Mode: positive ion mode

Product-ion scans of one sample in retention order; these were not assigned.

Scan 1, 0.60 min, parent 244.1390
70.0291|36, 70.0687|461, 71.0718|32, 72.0847|54, 83.0608|84, 84.0496|124, 84.0848|1000, 85.0430|34, 85.0862|53, 85.8875|79, 86.0990|117, 93.0498|90, 94.0693|47, 96.0484|37, 98.0650|35, 110.0760|85, 110.0979|69, 111.0767|36, 111.0966|49, 115.0955|50, 127.0941|44, 129.1102|48, 130.0523|38, 130.0899|37, 139.0894|106, 140.1097|72, 144.8944|34, 169.0458|26

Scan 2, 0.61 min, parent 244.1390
68.0528|125, 70.0682|553, 72.0843|137, 83.0636|178, 84.0491|337, 84.0838|1000, 85.0474|61, 85.0893|85, 86.0909|48, 86.1008|42, 93.0503|89, 94.0691|59, 95.0592|50, 96.0792|55, 98.0250|44, 98.0567|64, 98.0667|74, 100.1190|56, 103.0561|42, 110.0282|73, 110.0752|375, 114.1050|42, 121.0691|51, 122.0632|43, 130.0474|71, 130.0916|109, 139.0888|58, 195.0954|88

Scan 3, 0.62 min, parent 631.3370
70.0681|296, 84.0843|148, 98.0591|167, 104.0580|116, 112.0912|398, 115.0917|136, 129.1059|313, 140.0855|207, 147.0819|291, 157.1118|161, 183.1271|960, 195.0813|162, 200.1574|187, 212.1081|138, 213.0922|370, 227.1187|758, 229.1608|848, 244.1371|563, 255.1178|1000, 263.1127|153, 272.1426|943, 375.1880|156, 386.1602|201, 403.1814|127, 501.2208|165, 518.2563|393, 614.3041|129, 631.3380|571

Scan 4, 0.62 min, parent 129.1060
77.0413|209, 84.0446|51, 84.0837|1000, 85.0824|65, 103.0576|159, 104.0498|33

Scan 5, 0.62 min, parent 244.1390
70.0683|219, 71.0673|43, 72.0864|85, 83.0674|140, 84.0471|203, 84.0849|1000, 85.0364|30, 86.0988|166, 86.1086|30, 87.8756|64, 91.0545|44, 93.0498|82, 110.0724|129, 113.0721|72, 115.0569|59, 116.0821|56, 127.0607|49, 129.1050|65, 129.1138|35, 130.0916|62, 137.1136|40, 139.0905|48, 140.1017|45, 140.1139|41, 158.0942|43, 163.9105|54, 190.1352|32, 241.0478|33

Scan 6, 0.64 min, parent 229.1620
56.0500|72, 68.0531|121, 69.0737|104, 70.0686|1000, 71.0716|104, 72.0843|70, 84.0495|108, 84.0844|522, 85.0469|104, 86.1004|637, 87.1015|65, 98.0668|115, 99.0962|105, 112.0808|63, 115.0588|69, 116.0762|147, 117.0751|78, 118.0670|95, 121.0778|62, 122.0968|70, 128.0712|168, 136.0583|66, 142.0674|67, 142.1080|63, 143.0630|72, 155.0831|65, 172.0904|73, 182.0899|77

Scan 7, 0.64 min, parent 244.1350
69.0739|112, 70.0683|560, 72.0831|95, 82.0681|92, 84.0496|445, 84.0851|1000, 86.1013|262, 91.0610|54, 93.0495|131, 96.0860|98, 109.0833|67, 110.0298|113, 110.0756|298, 111.0972|73, 112.0970|77, 115.0601|99, 116.0733|54, 118.0678|87, 127.0932|65, 129.1035|80, 130.0685|75, 139.0916|104, 140.1070|147, 154.1682|60, 155.0909|82, 169.0807|58, 173.1082|167, 209.1022|80

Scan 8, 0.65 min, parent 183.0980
89.0431|49, 115.0582|1000, 116.0610|98, 140.0538|45, 141.0610|45, 142.0688|57, 154.0685|50, 167.0665|29, 168.0740|115, 169.0770|24, 181.0800|38, 183.0973|484

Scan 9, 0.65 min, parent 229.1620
68.0509|142, 69.0455|44, 69.0720|71, 70.0682|1000, 72.0859|52, 83.0666|56, 84.0818|96, 84.0898|95, 85.0462|62, 85.0743|55, 86.0997|500, 89.0432|79, 93.0598|69, 96.0856|55, 99.0907|45, 109.0820|71, 116.0754|214, 118.0635|68, 122.1048|56, 127.0898|60, 131.0675|91, 135.0971|45, 152.0787|56, 154.0754|86, 156.0773|82, 182.0988|68, 183.1009|56, 186.1377|61

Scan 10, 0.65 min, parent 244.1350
56.0539|60, 67.0596|132, 68.0517|76, 70.0694|550, 83.0653|137, 84.0482|261, 84.0843|1000, 85.0344|74, 86.0997|298, 96.0457|62, 103.0545|163, 110.0725|500, 112.1265|66, 115.0611|60, 120.0900|131, 130.0699|88, 130.1060|171, 132.0598|59, 140.0566|120, 140.1086|60, 145.0856|78, 157.1009|61, 167.0666|116, 169.0890|66, 182.0951|122, 187.0729|71, 197.1073|65, 202.0959|94

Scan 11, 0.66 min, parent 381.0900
70.0593|81, 70.0700|408, 72.0832|248, 83.0664|152, 84.0424|95, 84.0512|311, 84.0586|102, 84.0826|87, 91.0604|126, 97.0795|95, 102.0571|223, 107.0609|76, 110.0767|1000, 119.0553|82, 120.0843|163, 129.1058|123, 132.0845|100, 136.0797|239, 155.0495|121, 155.0770|100, 164.1040|74, 170.0674|131, 183.1569|131, 199.1183|94, 207.1118|127, 215.1431|126, 237.0855|89, 293.2789|79

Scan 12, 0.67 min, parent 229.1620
69.0671|54, 69.0731|75, 70.0684|823, 71.0730|104, 72.0840|115, 84.0474|396, 84.0854|237, 85.0444|67, 85.0886|57, 86.0605|98, 86.1007|1000, 97.0476|75, 98.0639|49, 109.0778|103, 110.0729|103, 111.0760|43, 114.0585|67, 115.0416|58, 115.0591|78, 116.0765|72, 124.1028|46, 142.1024|46, 154.0738|116, 171.0996|81, 181.0744|73, 182.0893|165, 185.1204|46, 197.0905|128

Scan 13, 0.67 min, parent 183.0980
89.0424|45, 115.0585|1000, 116.0606|83, 140.0545|54, 141.0602|40, 142.0701|51, 154.0708|46, 167.0686|23, 168.0738|120, 181.0817|32, 183.0967|483

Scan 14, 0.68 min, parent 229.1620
55.0571|49, 69.0706|72, 70.0684|1000, 71.0771|42, 72.0837|164, 83.0647|73, 84.0499|369, 84.0839|241, 85.0409|42, 86.0999|803, 91.0565|111, 99.0574|69, 115.0610|40, 116.0605|90, 116.0758|229, 118.0707|43, 138.1314|73, 142.0708|62, 145.0775|68, 149.0114|46, 154.0692|75, 157.0774|64, 159.1002|175, 174.1088|53, 181.0830|71, 182.0879|151, 183.1001|58, 212.2315|42

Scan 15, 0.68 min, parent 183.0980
89.0419|26, 115.0583|1000, 116.0602|84, 127.0577|28, 128.0641|21, 140.0542|66, 141.0595|39, 142.0681|54, 154.0708|46, 168.0726|112, 181.0819|40, 183.0975|444

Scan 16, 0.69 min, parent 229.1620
69.0733|71, 70.0696|1000, 71.0779|273, 72.0849|79, 82.0666|57, 84.0466|290, 84.0873|453, 85.0745|105, 86.0986|679, 87.0991|45, 89.0440|43, 91.0595|62, 98.0610|315, 105.0482|54, 116.0725|164, 118.0753|53, 128.0643|84, 130.0687|76, 141.1078|112, 144.0857|45, 145.0858|53, 151.0907|91, 154.0691|81, 160.0737|133, 165.0786|67, 173.1062|48, 182.0822|233, 186.1073|70

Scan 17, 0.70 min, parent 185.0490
89.0422|102, 90.0472|49, 91.0574|551, 92.0619|52, 103.0599|21, 114.0487|45, 115.0580|1000, 116.0617|596, 117.0618|391, 118.0694|631, 119.0769|44, 126.0506|21, 127.0604|32, 141.0586|102, 142.0686|335, 143.0776|361, 144.0844|45, 146.0642|57, 167.0625|26, 167.0822|24, 168.0755|24, 171.0970|74, 183.0835|29

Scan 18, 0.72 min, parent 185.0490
84.0851|24, 89.0420|136, 90.0496|52, 91.0576|758, 92.0595|29, 115.0579|1000, 116.0609|590, 117.0618|428, 118.0690|737, 120.0522|21, 127.0601|38, 128.0534|59, 129.0724|27, 140.0586|22, 141.0618|41, 142.0685|286, 143.0776|531, 144.0830|61, 146.0652|34, 169.0733|35, 170.0626|49, 171.0972|42

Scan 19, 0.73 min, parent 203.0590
70.0663|58, 87.0692|69, 91.0593|438, 92.0577|62, 97.0889|72, 103.0587|209, 104.0547|61, 110.0664|67, 112.0830|58, 115.0601|479, 117.0603|343, 118.0684|1000, 120.0874|71, 127.0590|76, 128.0511|57, 130.0603|66, 131.0681|94, 132.0875|143, 142.0751|63, 143.0795|341, 144.0883|118, 146.0653|127, 157.1032|118, 158.0891|97, 159.0951|93, 160.1502|58, 170.0650|57, 173.1013|84

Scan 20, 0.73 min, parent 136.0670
65.0167|25, 67.0319|36, 91.0580|132, 92.0284|542, 93.0302|23, 94.0431|105, 109.0554|38, 119.0402|1000, 120.0410|70, 136.0659|98

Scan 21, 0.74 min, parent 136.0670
65.0170|35, 67.0327|27, 77.0415|20, 91.0572|101, 92.0286|386, 93.0359|24, 94.0446|69, 109.0561|21, 119.0399|1000, 120.0412|56, 136.0652|91

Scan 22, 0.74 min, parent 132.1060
67.0315|34, 77.0420|32, 82.0418|34, 91.0595|131, 92.0280|429, 93.0600|30, 94.0439|108, 109.0483|41, 109.0581|22, 117.0593|74, 119.0395|1000

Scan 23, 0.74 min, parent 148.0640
65.0425|56, 75.0210|152, 77.0408|166, 80.0559|48, 82.0367|60, 82.0428|51, 82.0467|71, 84.0490|1000, 84.0835|84, 90.0458|77, 91.0590|420, 92.0610|50, 93.0744|89, 95.0634|57, 96.0792|50, 101.0420|75, 102.0513|84, 103.0577|75, 107.0373|144, 108.0497|267, 109.0415|53, 109.0584|48, 110.0329|51, 110.0884|79, 119.0467|58, 131.0692|89, 133.0737|91, 135.0395|547

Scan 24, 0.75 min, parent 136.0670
65.0170|35, 82.0434|27, 91.0577|86, 92.0286|385, 93.0331|29, 94.0462|67, 110.0403|21, 119.0398|1000, 120.0422|49, 136.0681|134

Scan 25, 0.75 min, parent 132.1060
65.0166|34, 65.0428|37, 67.0352|38, 77.0441|24, 89.0422|34, 91.0571|127, 92.0289|455, 94.0442|69, 107.0543|22, 109.0566|32, 117.0606|108, 119.0395|1000

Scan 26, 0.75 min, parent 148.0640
56.0569|70, 58.0664|43, 68.0523|120, 70.0681|62, 77.0424|99, 77.0480|44, 78.0348|192, 78.0460|56, 78.9549|58, 80.0300|36, 81.0377|51, 83.0648|108, 84.0477|1000, 84.0862|245, 85.0316|148, 85.0838|35, 91.0599|140, 92.0622|101, 93.0387|43, 95.0610|60, 96.0686|57, 108.0428|58, 108.0827|66, 110.0393|100, 121.0288|39, 121.0800|69, 124.0741|38, 135.0343|203

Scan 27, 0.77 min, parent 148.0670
61.0141|56, 77.0404|363, 79.0284|52, 79.0387|83, 79.0559|161, 81.0481|52, 84.0489|1000, 84.0853|489, 86.0960|226, 91.0565|266, 91.0649|198, 93.0120|61, 93.0196|52, 94.0471|61, 94.0708|54, 107.0399|54, 108.0474|301, 108.0846|52, 110.0437|173, 117.0602|58, 118.0486|74, 118.0662|54, 124.0721|90, 131.0527|76, 132.0887|54, 133.0527|157, 134.0156|58, 135.0350|316

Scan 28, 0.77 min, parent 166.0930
77.0422|420, 78.0473|27, 79.0583|64, 89.0433|34, 91.0593|191, 92.0624|27, 93.0748|88, 101.0415|29, 102.0484|51, 103.0586|1000, 104.0621|69, 115.0589|206, 118.0739|29, 120.0853|462, 121.0898|27, 141.0634|28

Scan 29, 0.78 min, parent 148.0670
64.9311|52, 65.0440|44, 77.0440|112, 78.0450|44, 79.0539|46, 81.0416|96, 84.0486|1000, 84.0856|102, 90.0473|78, 91.0579|347, 91.0730|56, 92.0491|50, 92.0628|88, 93.0699|44, 101.0458|44, 102.0593|74, 103.0587|106, 107.0697|62, 108.1325|64, 117.0592|46, 118.0635|46, 119.0755|58, 135.0339|239, 135.0603|90

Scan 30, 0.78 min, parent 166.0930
77.0425|478, 78.0453|32, 79.0571|44, 91.0577|221, 92.0593|21, 93.0735|97, 102.0517|35, 103.0584|1000, 104.0619|103, 115.0588|206, 118.0689|26, 119.0765|24, 120.0854|436, 121.0899|32
